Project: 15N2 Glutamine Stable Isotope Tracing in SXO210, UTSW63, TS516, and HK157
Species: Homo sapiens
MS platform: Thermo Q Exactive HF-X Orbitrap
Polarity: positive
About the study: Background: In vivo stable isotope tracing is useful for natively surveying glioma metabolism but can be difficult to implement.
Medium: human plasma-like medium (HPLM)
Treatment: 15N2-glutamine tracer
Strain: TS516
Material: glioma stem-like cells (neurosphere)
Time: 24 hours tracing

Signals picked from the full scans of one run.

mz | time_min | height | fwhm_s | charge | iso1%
170.032 | 7.47 | 6.5e6 | 11 | 1 | 3
280.091 | 7.47 | 1.7e6 | 9 | 1 | 13
192.014 | 7.47 | 1.5e6 | 10 | - | -
329.091 | 7.47 | 5.3e5 | 8 | - | -
132.076 | 7.49 | 7.6e8 | 7 | 1 | 0
133.080 | 7.49 | 3.0e7 | 11 | 1 | 6
154.058 | 7.49 | 8.3e6 | 8 | 1 | 3
90.055 | 7.49 | 8.2e6 | 6 | - | -
133.073 | 7.49 | 6.4e6 | 9 | - | -
136.048 | 7.49 | 3.5e6 | 8 | - | -
176.040 | 7.49 | 1.6e6 | 8 | - | -
296.064 | 7.49 | 1.2e6 | 7 | - | -
285.127 | 7.49 | 1.2e6 | 7 | - | -
307.109 | 7.49 | 8.5e5 | 7 | - | -
221.083 | 7.49 | 4.5e5 | 25 | - | -
133.080 | 7.51 | 3.2e7 | 9 | 1 | 5
263.145 | 7.51 | 8.4e6 | 6 | 1 | 8
114.066 | 7.51 | 2.5e6 | 10 | - | -
207.988 | 7.51 | 4.2e5 | 10 | - | -
323.083 | 7.51 | 4.0e5 | 6 | - | -
131.680 | 7.51 | 4.0e5 | 9 | - | -
132.077 | 7.53 | 7.7e8 | 10 | 1 | 0
224.841 | 7.53 | 8.2e5 | 8 | - | -
190.129 | 7.53 | 7.6e5 | 11 | - | -
345.065 | 7.53 | 6.8e5 | 8 | - | -
120.065 | 7.55 | 7.9e6 | 3 | - | -
191.124 | 7.55 | 5.7e6 | 11 | - | -
224.844 | 7.57 | 6.0e5 | 11 | - | -
132.079 | 7.59 | 6.1e6 | 10 | - | -
132.080 | 7.59 | 3.2e6 | 6 | - | -
74.060 | 7.59 | 1.2e6 | 7 | - | -
74.060 | 7.59 | 5.4e5 | 6 | - | -
90.055 | 7.61 | 4.2e7 | 6 | 1 | 2
91.052 | 7.61 | 7.1e6 | 5 | - | -
110.071 | 7.61 | 4.3e6 | 5 | - | -
102.055 | 7.61 | 2.2e6 | 7 | - | -
83.060 | 7.61 | 1.4e6 | 6 | - | -
164.029 | 7.61 | 9.1e5 | 7 | - | -
178.058 | 7.61 | 6.0e5 | 9 | - | -
90.055 | 7.65 | 2.6e7 | 5 | 1 | 4
171.148 | 7.65 | 5.4e5 | 53 | - | -
200.040 | 7.65 | 3.9e5 | 7 | - | -
156.076 | 7.70 | 3.6e7 | 13 | 1 | 4
90.055 | 7.70 | 1.1e7 | 3 | - | -
110.071 | 7.70 | 9.1e6 | 7 | 1 | 2
112.895 | 7.70 | 2.1e6 | 6 | - | -
155.080 | 7.70 | 2.1e6 | 8 | - | -
119.104 | 7.70 | 1.7e6 | 7 | - | -
96.921 | 7.70 | 1.6e6 | 6 | - | -
80.948 | 7.70 | 1.1e6 | 6 | - | -
185.959 | 7.70 | 8.9e5 | 3 | - | -
122.081 | 7.72 | 2.0e7 | 6 | 1 | 1
212.094 | 7.72 | 1.1e7 | 7 | 1 | 4
110.027 | 7.72 | 4.8e6 | 5 | - | -
274.091 | 7.72 | 8.8e5 | 6 | - | -
333.084 | 7.72 | 5.9e5 | 5 | - | -
290.133 | 7.72 | 5.8e5 | 6 | - | -
104.070 | 7.72 | 4.9e5 | 8 | - | -
149.070 | 7.74 | 2.3e7 | 3 | - | -
310.112 | 7.74 | 4.8e5 | 6 | - | -
126.022 | 7.76 | 3.9e7 | 6 | 1 | 1
169.985 | 7.76 | 2.9e6 | 7 | - | -
185.959 | 7.76 | 2.0e6 | 6 | - | -
163.977 | 7.76 | 1.1e6 | 7 | - | -
201.933 | 7.76 | 1.1e6 | 7 | - | -
104.107 | 7.76 | 6.6e5 | 7 | - | -
348.929 | 7.76 | 5.4e5 | 6 | - | -
332.561 | 7.76 | 4.9e5 | 5 | - | -
149.070 | 7.78 | 1.1e8 | 7 | 1 | 3
131.047 | 7.78 | 8.4e7 | 6 | 1 | 2
148.073 | 7.78 | 7.2e7 | 9 | - | -
147.076 | 7.78 | 4.9e7 | 5 | - | -
85.041 | 7.78 | 2.8e7 | 3 | - | -
84.044 | 7.78 | 1.7e7 | 10 | 1 | 2
271.142 | 7.78 | 1.1e6 | 8 | 1 | 10
332.955 | 7.78 | 7.2e5 | 7 | - | -
251.035 | 7.78 | 6.9e5 | 5 | - | -
479.951 | 7.78 | 6.2e5 | 5 | - | -
103.065 | 7.78 | 6.2e5 | 10 | - | -
316.980 | 7.78 | 5.3e5 | 6 | - | -
172.073 | 7.78 | 5.2e5 | 10 | - | -
157.077 | 7.78 | 4.3e5 | 8 | - | -
130.050 | 7.80 | 5.3e7 | 8 | 1 | 2
131.052 | 7.82 | 1.1e6 | 9 | 1 | 13
208.118 | 7.82 | 1.0e6 | 9 | - | -
664.113 | 7.84 | 2.5e6 | 11 | 1 | 33
149.075 | 7.84 | 1.4e6 | 5 | 1 | 16
148.078 | 7.84 | 1.1e6 | 10 | 1 | 6
131.049 | 7.84 | 6.4e5 | 9 | - | -
686.095 | 7.84 | 6.0e5 | 9 | 1 | 31
149.037 | 7.84 | 5.5e5 | 6 | - | -
207.121 | 7.84 | 4.9e5 | 8 | - | -
131.019 | 7.84 | 4.2e5 | 6 | - | -
85.041 | 7.86 | 1.9e7 | 5 | 1 | 4
171.052 | 7.86 | 1.1e7 | 7 | 1 | 2
187.026 | 7.86 | 5.8e6 | 7 | 1 | 3
170.055 | 7.86 | 5.4e6 | 7 | 1 | 5
186.029 | 7.86 | 3.1e6 | 7 | 1 | 3
169.058 | 7.86 | 2.9e6 | 7 | 1 | 3
185.032 | 7.86 | 1.6e6 | 8 | 1 | 9
208.010 | 7.86 | 1.1e6 | 8 | - | -
131.050 | 7.86 | 5.0e5 | 6 | - | -
153.041 | 7.86 | 4.5e5 | 7 | - | -
361.084 | 7.86 | 3.9e5 | 6 | - | -
149.070 | 7.88 | 7.3e7 | 6 | - | -
193.034 | 7.88 | 2.3e6 | 8 | 1 | 3
209.007 | 7.88 | 1.6e6 | 9 | - | -
192.037 | 7.88 | 1.1e6 | 8 | - | -
191.039 | 7.88 | 7.2e5 | 8 | - | -
207.013 | 7.88 | 6.0e5 | 8 | - | -
131.047 | 7.89 | 5.7e7 | 7 | - | -
148.073 | 7.91 | 2.4e7 | 6 | - | -
130.050 | 7.91 | 2.2e7 | 5 | 1 | 1
147.076 | 7.91 | 2.0e7 | 7 | - | -
104.107 | 7.91 | 3.2e6 | 7 | - | -
104.070 | 7.93 | 1.0e6 | 8 | - | -
192.998 | 7.97 | 6.6e5 | 6 | - | -
177.024 | 7.99 | 8.9e5 | 6 | - | -
134.057 | 7.99 | 4.7e5 | 7 | - | -
76.039 | 8.01 | 4.9e6 | 5 | 1 | 2
155.042 | 8.01 | 1.0e6 | 6 | - | -
133.061 | 8.03 | 5.0e6 | 8 | - | -
118.061 | 8.05 | 7.5e6 | 7 | - | -
184.073 | 8.07 | 1.4e8 | 3 | - | -
271.142 | 8.09 | 1.3e6 | 13 | - | -
104.107 | 8.11 | 1.4e7 | 10 | - | -
243.121 | 8.11 | 3.3e6 | 8 | - | -
389.120 | 8.11 | 1.6e6 | 7 | 1 | 10
553.116 | 8.11 | 7.4e5 | 10 | - | -
405.093 | 8.11 | 5.7e5 | 5 | - | -
184.073 | 8.13 | 3.9e8 | 7 | 1 | 5
367.138 | 8.13 | 6.4e7 | 7 | 1 | 7
106.049 | 8.13 | 3.0e6 | 3 | - | -
124.999 | 8.13 | 2.6e6 | 8 | - | -
86.096 | 8.13 | 2.2e6 | 8 | - | -
427.104 | 8.13 | 1.7e6 | 7 | - | -
98.984 | 8.13 | 1.3e6 | 7 | - | -
395.160 | 8.13 | 6.7e5 | 8 | - | -
224.842 | 8.13 | 5.3e5 | 6 | - | -
348.069 | 8.14 | 2.0e7 | 9 | 1 | 7
104.107 | 8.14 | 1.3e7 | 8 | - | -
262.050 | 8.14 | 8.9e6 | 8 | 1 | 4
349.066 | 8.14 | 6.6e6 | 9 | 1 | 7
206.055 | 8.14 | 5.4e6 | 13 | 1 | 6
222.028 | 8.14 | 4.0e6 | 13 | 1 | 6
531.134 | 8.14 | 1.7e6 | 7 | - | -
216.062 | 8.14 | 1.0e6 | 8 | - | -
136.061 | 8.14 | 9.2e5 | 9 | - | -
532.131 | 8.14 | 5.3e5 | 6 | - | -
514.134 | 8.14 | 4.7e5 | 7 | - | -
308.090 | 8.16 | 4.2e7 | 8 | 1 | 5
309.087 | 8.16 | 1.4e7 | 8 | 1 | 5
106.050 | 8.16 | 8.3e6 | 5 | - | -
513.137 | 8.16 | 1.3e6 | 8 | - | -
370.051 | 8.16 | 1.2e6 | 15 | - | -
179.048 | 8.16 | 7.5e5 | 9 | - | -
184.121 | 8.16 | 7.2e5 | 7 | - | -
171.148 | 8.16 | 4.4e5 | 40 | - | -
88.039 | 8.16 | 4.2e5 | 7 | - | -
148.060 | 8.18 | 1.4e7 | 3 | - | -
130.049 | 8.18 | 2.4e6 | 3 | - | -
371.048 | 8.18 | 4.8e5 | 11 | - | -
330.072 | 8.20 | 1.0e7 | 9 | 1 | 4
85.041 | 8.20 | 3.1e6 | 3 | - | -
83.060 | 8.20 | 1.2e6 | 34 | - | -
84.044 | 8.22 | 1.4e7 | 3 | - | -
346.046 | 8.22 | 9.1e6 | 8 | 1 | 4
331.069 | 8.22 | 3.3e6 | 9 | 1 | 6
122.081 | 8.22 | 3.2e6 | 8 | - | -
347.043 | 8.22 | 3.1e6 | 9 | 1 | 15
149.057 | 8.24 | 5.8e7 | 3 | 1 | 3
176.103 | 8.24 | 2.7e7 | 7 | 1 | 3
130.050 | 8.24 | 2.7e7 | 5 | 1 | 2
104.107 | 8.24 | 1.7e7 | 7 | 1 | 4
159.076 | 8.24 | 1.7e7 | 7 | 1 | 4
85.041 | 8.24 | 1.4e7 | 3 | 1 | 2
131.047 | 8.24 | 1.3e7 | 8 | 1 | 3
214.058 | 8.24 | 7.4e6 | 7 | 1 | 4
102.055 | 8.24 | 6.3e6 | 5 | - | -
113.070 | 8.24 | 1.3e6 | 8 | - | -
352.054 | 8.24 | 6.2e5 | 11 | - | -
224.840 | 8.24 | 3.9e5 | 15 | - | -
148.060 | 8.26 | 1.6e8 | 6 | 1 | 3
198.084 | 8.26 | 4.8e6 | 7 | 1 | 4
103.052 | 8.26 | 2.6e6 | 8 | - | -
84.044 | 8.28 | 3.2e7 | 3 | 1 | 3
149.063 | 8.28 | 5.8e6 | 5 | 1 | 10
212.094 | 8.28 | 4.9e6 | 19 | - | -
170.042 | 8.28 | 8.1e5 | 7 | - | -
149.054 | 8.28 | 7.7e5 | 5 | - | -
207.997 | 8.28 | 7.1e5 | 8 | - | -
193.021 | 8.28 | 6.9e5 | 7 | - | -
186.015 | 8.28 | 5.2e5 | 7 | - | -
504.178 | 8.28 | 4.4e5 | 9 | - | -
80.049 | 8.28 | 4.0e5 | 7 | - | -
130.050 | 8.30 | 2.9e7 | 5 | 1 | 2
122.081 | 8.30 | 4.5e6 | 5 | - | -
192.024 | 8.30 | 1.3e6 | 8 | - | -
148.064 | 8.30 | 7.8e5 | 7 | 1 | 18
148.065 | 8.30 | 4.2e5 | 6 | - | -
84.044 | 8.32 | 1.7e7 | 3 | 1 | 5
234.076 | 8.32 | 6.2e5 | 17 | - | -
381.077 | 8.32 | 5.6e5 | 16 | 1 | 16
144.065 | 8.33 | 3.7e6 | 3 | 1 | 3
250.050 | 8.33 | 1.6e6 | 16 | 1 | 7
89.071 | 8.33 | 1.1e6 | 24 | - | -
162.076 | 8.35 | 2.1e7 | 7 | 1 | 4
145.062 | 8.35 | 9.6e5 | 7 | - | -
116.070 | 8.35 | 7.7e5 | 13 | - | -
200.031 | 8.35 | 6.1e5 | 8 | - | -
184.058 | 8.35 | 5.6e5 | 7 | - | -
104.107 | 8.37 | 1.9e7 | 7 | - | -
163.073 | 8.37 | 5.8e6 | 6 | 1 | 4
156.076 | 8.37 | 2.6e6 | 30 | - | -
98.060 | 8.37 | 1.1e6 | 6 | - | -
122.081 | 8.39 | 6.7e6 | 6 | - | -
193.982 | 8.39 | 6.7e5 | 8 | - | -
179.005 | 8.39 | 4.2e5 | 7 | - | -
134.045 | 8.41 | 1.6e7 | 7 | 1 | 2
135.042 | 8.41 | 6.9e6 | 7 | 1 | 2
88.039 | 8.41 | 1.2e6 | 7 | - | -
178.008 | 8.41 | 1.1e6 | 7 | - | -
365.104 | 8.41 | 7.2e5 | 18 | - | -
122.081 | 8.43 | 6.7e6 | 3 | - | -
104.107 | 8.45 | 1.5e7 | 7 | - | -
315.079 | 8.47 | 1.4e6 | 8 | 1 | 8
331.044 | 8.49 | 4.3e6 | 8 | 1 | 6
89.071 | 8.49 | 1.5e6 | 8 | - | -
353.026 | 8.49 | 1.1e6 | 9 | 1 | 9
368.999 | 8.49 | 4.2e5 | 8 | - | -
144.927 | 8.53 | 4.7e5 | 9 | - | -
190.070 | 8.59 | 4.2e5 | 5 | - | -
212.052 | 8.61 | 8.5e5 | 7 | 1 | 5
142.026 | 8.62 | 9.5e6 | 9 | 1 | 1
164.008 | 8.62 | 2.6e6 | 9 | 1 | 1
185.990 | 8.62 | 8.7e5 | 9 | - | -
201.964 | 8.62 | 7.8e5 | 10 | - | -
179.982 | 8.62 | 4.2e5 | 9 | - | -
277.138 | 8.64 | 8.8e5 | 8 | 1 | 10
122.081 | 8.66 | 7.0e6 | 10 | - | -
89.071 | 8.66 | 1.7e6 | 22 | - | -
106.086 | 8.72 | 1.9e6 | 5 | - | -
250.092 | 8.72 | 4.9e5 | 15 | 1 | 10
203.052 | 8.74 | 4.1e6 | 3 | 1 | 4
399.143 | 8.74 | 2.8e6 | 14 | - | -
400.139 | 8.74 | 9.7e5 | 16 | 1 | 10
219.026 | 8.74 | 4.6e5 | 5 | - | -
250.050 | 8.76 | 3.4e6 | 10 | 1 | 4
234.076 | 8.78 | 1.6e6 | 9 | 1 | 5
104.070 | 8.78 | 6.1e5 | 241 | - | -
122.081 | 8.80 | 1.0e7 | 14 | - | -
317.055 | 8.80 | 8.5e6 | 9 | 1 | 7
339.037 | 8.80 | 9.4e5 | 8 | 1 | 10
198.037 | 8.82 | 8.5e6 | 7 | 1 | 4
199.034 | 8.82 | 3.1e6 | 7 | 1 | 4
214.011 | 8.82 | 2.8e6 | 7 | 1 | 5
215.007 | 8.82 | 8.4e5 | 7 | 1 | 16
220.018 | 8.82 | 7.1e5 | 8 | - | -
235.992 | 8.82 | 4.9e5 | 8 | 1 | 9
106.086 | 8.84 | 5.1e6 | 7 | - | -
176.055 | 8.84 | 5.3e5 | 7 | - | -
264.120 | 8.84 | 5.1e5 | 8 | 1 | 12
263.123 | 8.86 | 3.4e6 | 8 | 1 | 6
347.024 | 8.86 | 4.2e5 | 9 | - | -
261.030 | 8.88 | 5.3e6 | 9 | 1 | 4
245.056 | 8.88 | 4.1e6 | 8 | 1 | 5
88.075 | 8.88 | 9.5e5 | 37 | - | -
83.060 | 8.88 | 8.6e5 | 20 | - | -
335.072 | 8.88 | 5.9e5 | 7 | 1 | 11
326.039 | 8.88 | 4.5e5 | 9 | - | -
262.027 | 8.88 | 4.0e5 | 9 | - | -
223.074 | 8.89 | 1.6e7 | 9 | 1 | 4
118.086 | 8.89 | 2.0e6 | 7 | - | -
88.021 | 8.89 | 1.8e6 | 7 | 1 | 2
224.071 | 8.89 | 1.2e6 | 8 | 1 | 3
97.028 | 8.89 | 8.7e5 | 10 | - | -
325.042 | 8.89 | 8.1e5 | 9 | - | -
134.027 | 8.89 | 7.4e5 | 8 | - | -
88.021 | 8.93 | 1.9e6 | 10 | 1 | 2
331.053 | 8.93 | 5.8e5 | 10 | - | -
122.081 | 8.95 | 8.7e6 | 19 | - | -
138.054 | 8.95 | 4.1e5 | 9 | 1 | 10
112.050 | 8.95 | 4.0e5 | 13 | - | -
355.010 | 8.97 | 1.4e6 | 9 | 1 | 9
204.086 | 8.97 | 5.8e5 | 9 | 1 | 7
205.083 | 8.97 | 4.4e5 | 10 | - | -
106.086 | 9.01 | 2.6e6 | 6 | - | -
350.014 | 9.03 | 2.2e6 | 9 | 1 | 8
371.996 | 9.03 | 4.7e5 | 11 | 1 | 9
144.927 | 9.05 | 4.0e5 | 11 | - | -
171.148 | 9.07 | 4.7e5 | 40 | - | -
315.079 | 9.15 | 1.1e7 | 14 | 1 | 6
212.095 | 9.15 | 3.9e6 | 36 | 1 | 4
89.071 | 9.15 | 1.9e6 | 61 | - | -
450.017 | 9.15 | 7.6e5 | 12 | - | -
291.129 | 9.15 | 6.2e5 | 8 | 1 | 9
293.097 | 9.17 | 1.2e7 | 7 | 1 | 5
428.035 | 9.17 | 4.8e6 | 10 | - | -
118.086 | 9.17 | 2.6e6 | 17 | - | -
429.031 | 9.17 | 1.3e6 | 10 | 1 | 6
83.060 | 9.17 | 9.5e5 | 18 | 1 | 5
160.060 | 9.17 | 4.4e5 | 7 | - | -
98.984 | 9.19 | 1.2e6 | 7 | - | -
283.018 | 9.19 | 9.9e5 | 8 | 1 | 5
142.948 | 9.19 | 6.7e5 | 9 | - | -
263.086 | 9.21 | 1.3e6 | 10 | 1 | 9
158.921 | 9.22 | 4.9e5 | 23 | - | -
122.081 | 9.28 | 7.5e6 | 12 | - | -
75.055 | 9.28 | 6.2e5 | 158 | - | -
83.060 | 9.30 | 7.7e5 | 9 | - | -
156.076 | 9.38 | 6.6e5 | 35 | - | -
231.062 | 9.44 | 3.4e6 | 13 | 1 | 5
269.017 | 9.44 | 4.5e5 | 13 | 1 | 9
253.043 | 9.44 | 4.2e5 | 12 | - | -
83.060 | 9.46 | 8.6e5 | 34 | - | -
118.086 | 9.50 | 2.5e6 | 20 | - | -
285.068 | 9.54 | 5.2e5 | 28 | - | -
171.149 | 9.54 | 4.6e5 | 22 | - | -
118.086 | 9.56 | 2.3e6 | 7 | - | -
122.081 | 9.58 | 8.0e6 | 9 | - | -
315.079 | 9.58 | 4.3e6 | 11 | 1 | 7
405.008 | 9.60 | 1.2e6 | 9 | - | -
364.064 | 9.60 | 8.1e5 | 9 | - | -
97.028 | 9.60 | 6.1e5 | 9 | 1 | 6
365.061 | 9.60 | 6.1e5 | 9 | 1 | 8
406.004 | 9.60 | 5.7e5 | 9 | - | -
122.081 | 9.67 | 7.5e6 | 5 | - | -
156.076 | 9.73 | 4.2e5 | 35 | - | -
122.081 | 9.95 | 8.5e6 | 18 | - | -
613.157 | 9.97 | 8.7e5 | 11 | 1 | 58
250.050 | 9.97 | 6.7e5 | 39 | - | -
508.001 | 9.99 | 2.0e6 | 12 | - | -
315.079 | 9.99 | 1.1e6 | 9 | 1 | 9
529.970 | 9.99 | 5.8e5 | 14 | 1 | 32
508.998 | 9.99 | 4.7e5 | 14 | 1 | 11
122.081 | 10.03 | 8.3e6 | 7 | - | -
122.081 | 10.26 | 7.9e6 | 12 | - | -
89.071 | 10.28 | 2.1e6 | 33 | - | -
160.901 | 10.28 | 4.2e5 | 48 | - | -
306.094 | 10.38 | 4.4e5 | 8 | 1 | 6
349.060 | 10.38 | 4.0e5 | 8 | 1 | 7
327.079 | 10.40 | 5.2e6 | 7 | 1 | 5
343.053 | 10.40 | 4.1e6 | 8 | 1 | 4
305.097 | 10.40 | 2.1e6 | 9 | 1 | 5
148.060 | 10.40 | 1.2e6 | 7 | - | -
328.076 | 10.40 | 1.0e6 | 7 | 1 | 5
344.050 | 10.40 | 8.0e5 | 8 | 1 | 16
84.044 | 10.40 | 5.5e5 | 9 | - | -
122.081 | 10.44 | 8.5e6 | 7 | - | -
315.079 | 10.46 | 6.7e6 | 7 | 1 | 7
293.097 | 10.46 | 3.3e6 | 5 | 1 | 7
118.086 | 10.46 | 2.7e6 | 39 | - | -
308.090 | 10.46 | 7.2e5 | 8 | 1 | 9
263.086 | 10.46 | 5.2e5 | 7 | 1 | 7
331.053 | 10.46 | 4.0e5 | 6 | - | -
83.060 | 10.48 | 8.4e5 | 47 | - | -
142.938 | 10.48 | 7.9e5 | 7 | - | -
180.894 | 10.48 | 5.3e5 | 9 | - | -
158.912 | 10.48 | 5.1e5 | 7 | - | -
122.081 | 10.50 | 7.6e6 | 7 | - | -
164.920 | 10.50 | 5.2e5 | 9 | - | -
89.071 | 10.55 | 1.9e6 | 5 | - | -
171.148 | 10.59 | 4.8e5 | 56 | - | -
122.081 | 10.63 | 7.9e6 | 21 | - | -
88.075 | 10.63 | 5.5e5 | 50 | - | -
128.953 | 10.67 | 8.5e5 | 16 | - | -
144.927 | 10.75 | 1.0e6 | 68 | - | -
171.148 | 10.75 | 4.6e5 | 21 | - | -
89.071 | 10.77 | 2.0e6 | 20 | 1 | 2
118.086 | 10.81 | 2.4e6 | 6 | - | -
160.901 | 10.91 | 5.0e5 | 76 | - | -
131.118 | 10.93 | 2.6e6 | 14 | 1 | 4
114.091 | 10.95 | 1.2e6 | 29 | - | -
122.081 | 10.98 | 8.2e6 | 26 | - | -
118.086 | 10.98 | 2.6e6 | 22 | - | -
131.118 | 10.98 | 2.6e6 | 8 | - | -
75.055 | 11.04 | 4.5e5 | 131 | - | -
171.148 | 11.08 | 4.8e5 | 32 | - | -
122.081 | 11.10 | 6.8e6 | 9 | - | -
118.086 | 11.18 | 2.2e6 | 6 | - | -
89.071 | 11.26 | 1.9e6 | 7 | - | -
122.081 | 11.28 | 6.7e6 | 7 | - | -
83.060 | 11.28 | 7.2e5 | 18 | - | -
203.150 | 11.30 | 4.8e5 | 19 | 1 | 8
122.081 | 11.36 | 7.5e6 | 5 | - | -
118.086 | 11.42 | 2.5e6 | 12 | - | -
89.071 | 11.42 | 2.1e6 | 15 | 1 | 2
118.086 | 11.47 | 2.3e6 | 6 | - | -
83.060 | 11.57 | 6.7e5 | 32 | - | -
122.081 | 11.59 | 7.7e6 | 18 | - | -
122.081 | 11.65 | 6.8e6 | 5 | - | -
89.071 | 11.75 | 2.1e6 | 21 | - | -
116.070 | 11.81 | 1.4e6 | 18 | 1 | 3
133.097 | 11.83 | 1.3e6 | 19 | 1 | 3
160.901 | 11.83 | 4.3e5 | 62 | - | -
144.927 | 11.92 | 8.7e5 | 21 | - | -
122.081 | 11.94 | 7.5e6 | 6 | - | -
89.071 | 12.04 | 2.2e6 | 14 | 1 | 2
122.081 | 12.27 | 8.6e6 | 19 | - | -
144.927 | 12.37 | 7.1e5 | 70 | - | -
